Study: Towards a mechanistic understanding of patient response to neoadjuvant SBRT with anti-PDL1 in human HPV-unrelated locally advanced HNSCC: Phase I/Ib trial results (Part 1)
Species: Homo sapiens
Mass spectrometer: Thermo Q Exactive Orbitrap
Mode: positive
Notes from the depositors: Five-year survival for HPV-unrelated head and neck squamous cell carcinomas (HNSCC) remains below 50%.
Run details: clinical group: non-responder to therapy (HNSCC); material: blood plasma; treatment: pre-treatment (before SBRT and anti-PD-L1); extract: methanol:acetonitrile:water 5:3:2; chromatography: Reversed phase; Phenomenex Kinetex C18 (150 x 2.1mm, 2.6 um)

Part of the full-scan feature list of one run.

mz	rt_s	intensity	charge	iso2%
200.128	39	2.4e5	-	-
201.030	39	2.3e5	-	-
144.992	39	2.3e5	-	-
298.052	39	2.3e5	-	-
100.029	39	2.1e5	-	-
633.149	39	2.1e5	-	-
142.048	39	2.0e5	-	-
255.037	39	2.0e5	-	-
113.035	39	2.0e5	-	-
181.008	39	1.9e5	-	-
202.118	39	1.9e5	-	-
560.131	39	1.9e5	-	-
87.045	39	1.8e5	-	-
174.014	39	1.8e5	-	-
107.050	39	1.7e5	-	-
73.029	39	1.6e5	-	-
227.064	39	1.4e5	-	-
272.794	39	1.2e5	-	-
168.063	39	1.2e5	-	-
265.023	40	2.9e5	-	-
219.047	40	2.6e5	-	-
249.061	40	2.0e5	-	-
210.062	40	1.7e5	-	-
174.149	40	1.5e5	-	-
277.020	40	1.4e5	-	-
263.013	40	1.3e5	-	-
100.113	40	1.2e5	-	-
171.063	40	1.2e5	-	-
258.110	40	1.1e5	-	-
234.024	40	2.9e5	-	-
149.060	40	2.8e5	-	-
97.534	40	2.7e5	-	-
87.094	40	2.6e5	-	-
279.056	40	2.6e5	-	-
199.990	40	1.7e5	-	-
140.903	40	3.0e5	-	-
156.027	40	2.8e5	-	-
310.999	40	2.5e5	-	-
332.958	40	2.5e5	-	-
380.970	40	2.3e5	-	-
131.049	40	2.1e5	-	-
246.090	40	2.1e5	-	-
139.018	40	2.0e5	-	-
110.020	40	1.7e5	-	-
154.990	40	1.5e5	-	-
154.880	40	1.5e5	-	-
199.069	40	1.4e5	-	-
158.012	40	1.3e5	-	-
296.024	40	1.3e5	-	-
87.056	40	9.7e4	-	-
255.008	40	9.6e4	-	-
193.983	40	7.4e4	-	-
124.938	41	2.6e5	-	-
181.072	41	2.4e5	-	-
268.104	41	2.1e5	-	-
200.907	41	2.0e5	-	-
338.985	41	2.0e5	-	-
238.862	41	1.8e5	-	-
163.060	41	1.7e5	-	-
320.865	41	1.6e5	-	-
258.865	41	1.5e5	-	-
224.885	41	1.3e5	-	-
274.839	41	1.1e5	-	-
216.881	41	1.1e5	-	-
240.180	41	8.9e4	-	-
300.863	41	8.2e4	-	-
284.889	41	1.5e5	-	-
244.896	41	8.3e4	-	-
218.984	41	2.6e5	-	-
183.975	41	2.3e5	-	-
382.865	41	2.0e5	-	-
180.087	41	1.5e5	-	-
360.883	41	1.1e5	-	-
160.920	41	9.3e4	-	-
241.058	41	8.3e4	-	-
398.839	41	8.1e4	-	-
97.077	42	1.9e5	-	-
582.207	42	1.4e5	1	36
84.058	42	1.4e5	-	-
212.043	42	1.3e5	-	-
656.226	42	8.5e4	-	-
256.899	42	7.6e4	-	-
198.010	42	7.3e4	-	-
195.003	42	5.7e4	-	-
178.107	42	5.3e4	-	-
185.128	42	5.2e4	-	-
75.045	42	5.0e4	-	-
218.943	42	4.3e4	-	-
191.103	42	3.0e5	-	-
153.022	42	2.0e5	-	-
261.037	42	1.6e5	-	-
100.989	42	1.6e5	-	-
116.995	42	1.0e5	-	-
267.012	42	6.5e4	-	-
173.021	42	5.9e4	-	-
80.974	42	4.6e4	-	-
156.984	42	1.4e5	-	-
116.011	42	8.6e4	-	-
196.961	42	5.6e4	-	-
75.101	42	4.4e4	-	-
345.962	42	4.3e4	-	-
201.984	43	1.8e5	-	-
177.958	43	4.0e4	-	-
228.232	43	3.9e4	-	-
142.123	43	3.6e4	-	-
187.071	43	1.5e5	-	-
131.016	43	1.3e5	-	-
263.123	43	1.2e5	-	-
213.025	43	1.1e5	-	-
154.086	43	9.2e4	-	-
159.084	43	6.7e4	-	-
385.980	43	6.1e4	-	-
286.103	43	3.1e4	-	-
163.112	43	2.7e4	-	-
149.027	44	1.7e5	-	-
169.061	44	8.0e4	-	-
160.060	44	7.2e4	-	-
120.012	44	6.0e4	-	-
317.056	44	5.2e4	-	-
168.077	44	5.1e4	-	-
109.065	44	3.8e4	-	-
181.053	44	3.3e4	-	-
595.135	44	2.7e4	-	-
323.980	44	1.8e5	-	-
150.038	44	1.0e5	-	-
443.986	44	6.4e4	-	-
325.977	44	6.3e4	-	-
180.069	44	5.7e4	-	-
359.957	44	4.9e4	-	-
165.091	44	3.4e4	-	-
297.242	44	3.1e4	-	-
179.107	44	2.8e4	-	-
521.137	44	2.5e4	-	-
176.055	44	4.3e4	-	-
185.154	44	3.8e4	-	-
374.097	44	3.4e4	-	-
373.160	44	3.2e4	-	-
112.062	44	3.0e4	-	-
668.177	44	2.9e4	-	-
107.071	44	2.8e4	-	-
154.123	44	2.7e4	-	-
150.077	45	2.3e4	-	-
237.221	45	2.8e4	-	-
113.096	46	3.0e4	-	-
137.071	46	2.7e4	-	-
337.996	46	2.6e4	-	-
100.022	46	2.5e4	-	-
215.164	46	2.2e4	-	-
119.086	46	2.1e4	-	-
383.983	46	1.0e5	-	-
127.076	46	6.9e4	-	-
203.081	46	5.5e4	-	-
253.216	46	3.3e4	-	-
201.148	46	2.4e4	-	-
185.081	46	2.3e4	-	-
117.103	48	8.9e4	-	-
215.066	48	5.5e4	-	-
109.029	48	2.9e4	-	-
147.065	48	2.4e4	-	-
168.961	48	4.1e4	-	-
170.958	48	2.3e4	-	-
129.055	49	1.6e5	-	-
138.049	49	5.3e4	-	-
133.968	49	4.7e4	-	-
168.049	49	4.3e4	-	-
130.077	49	3.1e4	-	-
152.032	49	2.7e4	-	-
112.896	49	2.3e4	-	-
204.063	49	7.6e4	-	-
192.032	49	4.9e4	-	-
115.958	49	4.2e4	-	-
252.054	49	3.4e4	-	-
140.034	49	2.7e4	-	-
169.097	49	7.5e4	-	-
174.995	49	3.3e4	-	-
180.087	49	3.0e4	-	-
192.000	49	2.9e4	-	-
403.968	49	2.8e4	-	-
221.117	49	2.4e4	-	-
128.046	49	2.2e4	-	-
205.029	50	5.1e4	-	-
97.534	50	3.4e4	-	-
119.049	51	1.4e5	-	-
69.071	51	6.4e4	-	-
127.112	51	4.3e4	-	-
612.162	51	3.6e4	-	-
252.972	51	3.5e4	-	-
187.133	51	3.3e4	-	-
129.018	51	2.9e5	-	-
147.029	51	2.4e5	-	-
175.024	51	2.2e5	1	-
236.998	51	2.0e5	-	-
229.155	51	1.2e5	-	-
230.990	51	1.2e5	-	-
166.058	51	1.2e5	-	-
139.003	51	1.2e5	-	-
134.106	51	1.2e5	-	-
242.982	51	1.0e5	-	-
137.987	51	9.2e4	-	-
133.099	51	7.9e4	-	-
111.008	51	7.7e4	-	-
157.013	51	5.4e4	-	-
174.034	51	5.4e4	-	-
202.029	51	5.2e4	-	-
121.065	51	4.9e4	-	-
134.109	51	4.8e4	-	-
324.129	51	3.7e4	-	-
192.069	51	3.7e4	-	-
168.102	51	3.4e4	-	-
192.050	51	3.0e4	-	-
213.148	51	2.9e4	-	-
211.169	51	2.8e4	-	-
276.987	51	3.0e4	-	-
97.065	51	2.6e4	-	-
272.008	52	4.0e4	-	-
188.092	52	2.5e4	-	-
172.977	52	1.7e5	-	-
162.058	52	1.2e5	-	-
137.079	52	7.5e4	-	-
149.953	52	6.8e4	-	-
192.976	52	6.7e4	-	-
167.963	52	5.0e4	-	-
477.104	52	4.6e4	-	-
214.003	52	4.4e4	-	-
288.004	52	3.7e4	-	-
89.507	52	3.6e4	-	-
198.992	52	3.3e4	-	-
87.094	52	3.2e4	-	-
91.055	52	3.1e4	-	-
95.050	52	3.0e4	-	-
188.128	52	2.7e4	-	-
125.043	52	2.7e4	-	-
149.940	52	2.5e4	-	-
109.029	52	2.4e4	-	-
189.123	52	2.3e4	-	-
147.044	52	1.5e5	-	-
168.013	52	4.3e4	-	-
194.975	52	4.2e4	-	-
169.960	52	3.1e4	-	-
227.164	52	3.1e4	-	-
104.031	52	2.7e4	-	-
317.056	52	2.7e4	-	-
145.041	52	2.6e4	-	-
82.066	54	3.5e4	-	-
584.204	54	3.1e4	-	-
190.979	54	1.2e5	-	-
165.091	54	3.2e4	-	-
153.948	54	2.9e4	-	-
211.133	54	2.8e4	-	-
151.950	54	3.9e4	-	-
89.072	54	3.0e4	-	-
71.050	54	2.7e4	-	-
129.074	54	2.5e4	-	-
199.046	55	8.9e4	-	-
138.066	55	3.0e4	-	-
100.511	55	2.7e4	-	-
130.123	55	3.3e4	-	-
137.071	55	2.9e4	-	-
233.138	55	2.9e4	-	-
113.096	55	2.6e4	-	-
167.082	55	2.5e4	-	-
159.065	55	2.4e4	-	-
141.102	55	2.3e4	-	-
667.176	56	2.9e4	-	-
153.055	56	2.7e4	-	-
150.078	56	2.4e4	-	-
107.086	56	2.4e4	-	-
159.102	56	2.3e4	-	-
179.107	56	2.3e4	-	-
205.086	57	6.3e4	-	-
315.093	57	5.9e4	-	-
197.154	57	3.6e4	-	-
162.007	57	3.0e4	-	-
172.206	57	2.8e4	-	-
171.959	57	2.5e4	-	-
172.170	57	2.4e4	-	-
130.159	57	2.3e4	-	-
190.988	57	2.1e4	-	-
119.086	57	2.0e4	-	-
211.169	57	3.2e4	-	-
357.066	57	3.1e4	-	-
301.141	57	2.8e4	-	-
150.055	57	2.6e4	-	-
188.092	57	2.4e4	-	-
73.029	57	2.6e4	-	-
181.026	58	9.9e4	-	-
262.038	58	9.0e4	-	-
99.513	58	7.1e4	-	-
133.099	58	4.9e4	-	-
121.040	58	3.5e4	-	-
145.032	58	3.3e4	-	-
331.284	58	3.0e4	-	-
113.108	58	2.7e4	-	-
121.065	58	2.4e4	-	-
148.060	58	2.2e4	-	-
169.061	58	2.1e4	-	-
237.221	59	2.6e4	-	-
129.074	59	2.5e4	-	-
200.201	59	2.5e4	-	-
539.146	60	1.9e4	-	-
226.084	60	6.1e4	-	-
113.096	60	2.2e4	-	-
218.139	61	3.1e5	1	-
224.128	61	1.4e5	-	-
115.964	61	5.1e4	-	-
82.015	61	2.8e4	-	-
189.123	61	2.5e4	-	-
221.117	61	2.4e4	-	-
227.983	61	2.4e4	-	-
145.041	61	2.2e4	-	-
204.123	62	2.3e4	-	-
360.151	63	6.6e4	-	-
217.105	63	2.9e4	-	-
142.123	63	2.9e4	-	-
157.989	63	2.9e4	-	-
221.092	63	2.8e4	-	-
158.986	63	2.8e4	-	-
156.984	63	2.7e4	-	-
196.097	63	2.6e4	-	-
225.185	63	2.5e4	-	-
129.139	63	2.5e4	-	-
129.091	63	2.5e4	-	-
305.179	63	2.5e4	-	-
190.107	63	2.3e4	-	-
168.055	63	2.3e4	-	-
160.076	63	2.3e4	-	-
241.179	63	2.2e4	-	-
594.158	63	2.0e4	-	-
102.536	63	1.5e5	-	-
213.148	63	3.1e4	-	-
253.216	63	2.6e4	-	-
411.094	63	2.6e4	-	-
154.123	63	2.3e4	-	-
111.021	64	2.0e5	-	-
139.018	64	1.2e5	-	-
139.988	64	6.4e4	-	-
111.520	64	6.4e4	-	-
153.033	64	4.8e4	-	-
111.985	64	4.6e4	-	-
107.050	64	3.8e4	-	-
113.108	64	3.6e4	-	-
658.225	64	3.2e4	-	-
123.049	64	3.0e4	-	-
129.102	64	2.7e4	-	-
169.097	64	2.5e4	-	-
98.513	66	2.0e5	-	-
247.129	66	6.6e4	-	-
168.016	66	3.7e4	-	-
182.058	66	2.7e4	-	-
113.096	66	2.5e4	-	-
197.117	66	2.4e4	-	-
159.065	66	2.3e4	-	-
200.092	66	2.2e4	-	-
171.034	66	1.0e5	-	-
109.076	66	3.1e4	-	-
182.092	66	2.4e4	-	-
132.004	66	2.4e4	-	-
164.930	66	2.1e4	-	-
102.014	67	5.9e4	-	-
322.077	67	4.0e4	-	-
151.035	67	3.1e5	-	-
182.985	67	2.6e5	-	-
145.035	67	1.4e5	-	-
176.013	67	1.4e5	-	-
102.536	67	1.3e5	-	-
112.018	67	8.6e4	-	-
173.030	67	7.6e4	-	-
199.029	67	6.8e4	-	-
103.055	67	5.5e4	-	-
153.998	67	5.1e4	-	-
208.039	67	4.7e4	-	-
94.547	67	4.5e4	-	-
178.991	67	4.0e4	-	-
186.981	67	3.9e4	-	-
150.027	67	3.8e4	-	-
536.165	67	3.6e4	-	-
168.094	67	3.2e4	-	-
168.102	67	3.2e4	-	-
100.511	67	3.0e4	-	-
200.128	67	2.9e4	-	-
106.050	67	2.9e4	-	-
667.176	67	2.9e4	-	-
237.221	67	2.8e4	-	-
150.091	67	2.7e4	-	-
121.065	67	2.6e4	-	-
189.959	67	2.6e4	-	-
345.129	67	1.6e5	-	-
373.160	67	7.3e4	-	-
154.967	67	3.0e4	-	-
359.028	67	3.0e4	-	-
269.247	67	2.2e4	-	-
131.049	68	8.0e4	-	-
144.982	68	4.2e4	-	-
164.067	68	3.9e4	-	-
217.105	68	3.4e4	-	-
160.060	68	2.3e4	-	-
156.991	68	6.1e4	-	-
140.082	68	4.0e4	-	-
279.101	68	2.5e4	-	-
152.071	69	2.8e5	1	-
